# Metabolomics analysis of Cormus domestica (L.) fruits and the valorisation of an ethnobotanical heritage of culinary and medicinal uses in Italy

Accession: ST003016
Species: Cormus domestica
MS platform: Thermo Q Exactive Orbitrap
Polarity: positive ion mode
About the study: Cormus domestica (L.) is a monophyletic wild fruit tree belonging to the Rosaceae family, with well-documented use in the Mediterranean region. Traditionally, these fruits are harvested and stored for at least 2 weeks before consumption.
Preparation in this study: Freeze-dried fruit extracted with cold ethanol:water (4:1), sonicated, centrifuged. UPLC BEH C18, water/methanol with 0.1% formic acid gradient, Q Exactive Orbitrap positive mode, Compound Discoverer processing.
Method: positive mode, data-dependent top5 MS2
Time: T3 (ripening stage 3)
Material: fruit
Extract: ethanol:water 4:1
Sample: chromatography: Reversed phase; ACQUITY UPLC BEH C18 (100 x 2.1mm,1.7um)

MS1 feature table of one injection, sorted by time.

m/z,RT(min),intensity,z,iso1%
195.0652,3.97,3.2e6,-,-
196.0942,3.97,2.0e6,-,-
197.1144,3.97,1.6e6,-,-
362.1806,3.97,1.5e6,-,-
353.0865,3.97,1.4e6,-,-
285.1308,3.97,1.1e6,-,-
375.0685,3.97,1.0e6,-,-
135.0439,3.97,8.7e5,-,-
156.1018,3.97,8.1e5,-,-
241.1042,3.97,7.3e5,-,-
174.1123,3.97,6.5e5,-,-
357.1517,3.97,6.4e5,-,-
267.0839,3.97,5.7e5,-,-
172.0324,3.97,5.0e5,-,-
239.0888,3.99,4.1e6,-,-
387.1623,3.99,1.7e6,-,-
262.1648,3.99,1.6e6,1,15
234.1334,3.99,7.5e5,-,-
229.1408,3.99,6.2e5,-,-
349.0892,4.00,6.5e6,1,16
344.1338,4.00,4.7e6,-,-
369.1154,4.00,3.5e6,-,-
300.2016,4.00,2.4e6,-,-
347.1335,4.00,2.1e6,-,-
319.1362,4.00,2.1e6,-,-
165.0546,4.00,1.8e6,-,-
147.0439,4.00,1.7e6,-,-
323.1099,4.00,1.6e6,-,-
283.1750,4.00,1.6e6,-,-
179.0703,4.00,1.5e6,-,-
213.0758,4.00,1.0e6,-,-
328.2328,4.00,8.5e5,-,-
314.1807,4.00,8.1e5,-,-
397.1102,4.00,7.2e5,-,-
260.1855,4.00,5.2e5,-,-
311.1100,4.00,4.8e5,-,-
148.0391,4.00,4.8e5,-,-
305.1570,4.02,5.0e6,1,13
313.1620,4.02,3.9e6,-,-
124.0756,4.02,1.8e6,-,-
281.0995,4.02,1.6e6,-,-
480.1474,4.02,7.3e5,-,-
290.1961,4.03,3.6e6,-,-
245.1382,4.03,1.8e6,-,-
283.0941,4.03,8.3e5,-,-
153.0544,4.03,6.0e5,-,-
293.0994,4.03,5.4e5,-,-
323.1463,4.03,4.8e5,-,-
450.1967,4.04,3.2e6,-,-
231.1126,4.04,2.6e6,1,15
365.1205,4.04,2.2e6,-,-
163.0752,4.04,1.1e6,-,-
333.1153,4.04,7.9e5,-,-
131.0490,4.04,6.4e5,-,-
195.0989,4.06,2.7e6,-,-
143.0337,4.06,1.7e6,-,-
395.1310,4.06,1.6e6,-,-
453.1001,4.06,1.4e6,-,-
273.1671,4.06,9.7e5,-,-
299.1464,4.06,7.2e5,-,-
357.1176,4.06,7.2e5,-,-
448.1447,4.06,6.2e5,-,-
237.0733,4.06,5.6e5,-,-
223.0938,4.07,2.1e6,-,-
271.1514,4.07,1.0e6,-,-
243.0394,4.07,7.0e5,-,-
279.0838,4.07,6.9e5,-,-
246.1699,4.07,5.8e5,-,-
307.0923,4.07,5.8e5,-,-
409.1103,4.08,2.2e6,-,-
207.0653,4.08,8.8e5,-,-
729.1636,4.08,8.6e5,-,-
547.1444,4.08,7.8e5,-,-
497.1073,4.08,7.4e5,-,-
707.1817,4.08,6.7e5,-,-
281.1358,4.10,4.2e6,-,-
343.1362,4.10,1.1e6,-,-
241.1433,4.10,7.1e5,-,-
197.1144,4.10,5.6e5,-,-
129.0521,4.11,6.1e6,-,-
237.1095,4.11,2.0e6,-,-
229.1407,4.11,1.1e6,-,-
215.0443,4.11,6.2e5,-,-
134.9963,4.12,5.0e6,-,-
196.0027,4.12,3.1e6,-,-
329.1569,4.12,2.9e6,1,16
162.9915,4.12,1.3e6,-,-
324.1052,4.12,1.1e6,-,-
182.1148,4.12,7.5e5,-,-
302.1231,4.12,6.9e5,-,-
336.2378,4.12,5.8e5,-,-
391.1572,4.14,2.1e6,-,-
171.0987,4.14,1.7e6,-,-
381.1154,4.14,1.2e6,-,-
285.1308,4.14,1.2e6,-,-
291.1801,4.14,8.4e5,-,-
386.2018,4.14,6.9e5,-,-
265.1045,4.16,3.9e6,1,12
341.1569,4.16,2.4e6,-,-
317.1206,4.16,1.7e6,-,-
260.1491,4.16,9.4e5,-,-
288.1804,4.16,9.3e5,-,-
312.1651,4.16,6.4e5,-,-
214.1435,4.18,3.8e6,-,-
123.0803,4.18,3.1e6,-,-
186.1123,4.18,2.4e6,-,-
307.0787,4.18,2.4e6,-,-
213.1103,4.18,7.9e5,-,-
81.0698,4.18,6.6e5,-,-
207.0416,4.18,5.5e5,-,-
279.1203,4.18,5.0e5,-,-
290.1961,4.19,2.9e6,-,-
295.1152,4.19,2.1e6,-,-
262.1648,4.19,1.4e6,-,-
385.2807,4.19,1.4e6,-,-
193.0496,4.19,9.6e5,-,-
395.0947,4.19,7.4e5,-,-
283.0942,4.19,7.2e5,-,-
290.1597,4.19,6.2e5,-,-
195.0652,4.20,5.0e6,1,10
339.2754,4.20,1.9e6,-,-
289.0318,4.20,1.1e6,-,-
269.0655,4.20,8.8e5,-,-
353.0178,4.20,6.1e5,-,-
188.1280,4.22,4.6e6,-,-
185.1144,4.22,4.4e6,-,-
125.0960,4.22,4.2e6,-,-
271.1151,4.22,3.0e6,1,11
225.1093,4.22,2.5e6,-,-
309.1307,4.22,1.8e6,1,16
281.0995,4.22,1.3e6,-,-
304.1754,4.22,5.4e5,-,-
83.0854,4.22,5.0e5,-,-
234.1698,4.23,1.5e6,-,-
183.0625,4.23,1.1e6,-,-
189.1120,4.23,8.1e5,-,-
177.0545,4.23,7.4e5,-,-
293.0995,4.24,5.3e6,1,14
288.1440,4.24,1.7e6,-,-
271.1515,4.24,9.3e5,-,-
387.1624,4.24,5.3e5,-,-
187.1327,4.26,4.0e6,1,11
313.0682,4.26,2.5e6,-,-
297.1308,4.26,2.3e6,-,-
397.1467,4.26,1.3e6,-,-
139.0388,4.26,1.1e6,-,-
213.1117,4.26,7.9e5,-,-
202.1072,4.26,5.8e5,-,-
317.1206,4.27,1.7e6,-,-
207.0626,4.27,1.7e6,-,-
143.0337,4.27,1.7e6,-,-
318.0947,4.27,1.2e6,-,-
205.1433,4.27,9.1e5,-,-
149.1171,4.27,6.6e5,-,-
306.1910,4.29,1.5e6,-,-
278.1598,4.29,1.2e6,-,-
371.1674,4.29,8.5e5,-,-
299.1465,4.29,8.3e5,-,-
313.1393,4.29,5.6e5,-,-
123.0439,4.30,3.2e6,-,-
360.1651,4.30,2.4e6,-,-
366.2362,4.30,1.5e6,-,-
163.0752,4.30,1.3e6,-,-
165.0909,4.30,7.6e5,-,-
253.1409,4.31,2.8e6,-,-
239.1251,4.31,2.1e6,-,-
371.0975,4.31,7.3e5,-,-
297.1672,4.31,6.5e5,-,-
171.1018,4.33,5.7e6,-,-
216.1593,4.33,4.8e6,-,-
125.0960,4.33,4.6e6,-,-
188.1280,4.33,3.0e6,-,-
271.0600,4.33,2.3e6,-,-
235.0940,4.33,2.2e6,-,-
155.0702,4.33,1.7e6,-,-
451.1233,4.33,1.2e6,-,-
220.1542,4.33,9.6e5,-,-
258.1700,4.33,8.5e5,-,-
230.1386,4.33,7.0e5,-,-
243.0650,4.33,6.8e5,-,-
209.0573,4.33,6.5e5,-,-
395.0948,4.33,6.0e5,-,-
199.0964,4.33,5.7e5,-,-
225.1095,4.34,5.8e6,-,-
134.9963,4.34,4.7e6,-,-
219.0626,4.34,1.5e6,-,-
237.0733,4.34,9.9e5,-,-
197.0812,4.34,9.1e5,-,-
249.1096,4.34,5.2e5,-,-
265.1046,4.35,3.5e6,1,14
309.1308,4.35,2.7e6,1,14
277.1523,4.35,2.1e6,-,-
403.1573,4.35,1.4e6,-,-
260.1492,4.35,1.0e6,-,-
377.1416,4.35,1.0e6,-,-
331.1362,4.35,7.5e5,-,-
299.0891,4.35,6.6e5,-,-
372.1863,4.35,6.4e5,-,-
398.2020,4.35,5.8e5,-,-
349.1831,4.37,6.2e6,1,15
